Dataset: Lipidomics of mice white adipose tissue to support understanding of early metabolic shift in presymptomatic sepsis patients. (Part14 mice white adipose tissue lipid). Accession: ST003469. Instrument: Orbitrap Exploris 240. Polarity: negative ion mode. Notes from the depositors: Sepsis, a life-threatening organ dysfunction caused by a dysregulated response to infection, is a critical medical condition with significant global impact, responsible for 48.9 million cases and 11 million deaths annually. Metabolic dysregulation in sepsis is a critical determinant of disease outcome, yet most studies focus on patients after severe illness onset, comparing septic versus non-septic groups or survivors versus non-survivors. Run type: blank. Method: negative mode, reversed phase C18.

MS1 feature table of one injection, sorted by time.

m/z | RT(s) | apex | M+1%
764.104 | 250 | 1.4e5 | 53
667.194 | 250 | 1.4e5 | 53
1282.233 | 250 | 1.4e5 | 85
783.162 | 250 | 1.2e5 | 75
781.092 | 250 | 1.1e5 | 67
1272.341 | 250 | 1.1e5 | 102
761.031 | 250 | 1.1e5 | 58
746.048 | 250 | 5.3e5 | 47
771.058 | 250 | 2.2e5 | 59
803.104 | 251 | 3.7e5 | 77
734.018 | 251 | 3.7e5 | 57
257.819 | 251 | 1.4e5 | -
975.974 | 251 | 1.1e5 | 76
894.063 | 255 | 1.6e5 | 69
804.014 | 255 | 1.2e5 | 58
669.120 | 255 | 1.1e5 | 56
313.968 | 255 | 1.0e5 | -
799.141 | 255 | 1.1e6 | 70
828.094 | 255 | 4.6e5 | 74
846.009 | 255 | 1.9e5 | 71
844.012 | 255 | 1.5e5 | -
719.149 | 255 | 1.4e5 | 61
834.005 | 258 | 5.4e5 | 73
844.036 | 258 | 2.7e5 | 60
217.865 | 258 | 2.5e5 | -
815.081 | 258 | 2.4e5 | 76
859.112 | 258 | 1.1e5 | 51
305.936 | 259 | 1.0e5 | -
798.127 | 261 | 4.4e5 | -
225.897 | 261 | 2.4e5 | -
896.039 | 261 | 1.2e5 | -
937.013 | 261 | 1.1e5 | 85
489.829 | 261 | 1.1e5 | -
903.980 | 261 | 1.2e6 | 64
789.144 | 261 | 4.8e5 | 71
934.066 | 261 | 3.8e5 | -
938.089 | 261 | 3.8e5 | 78
935.066 | 261 | 3.8e5 | 73
849.111 | 261 | 2.6e5 | 53
221.025 | 261 | 2.4e5 | -
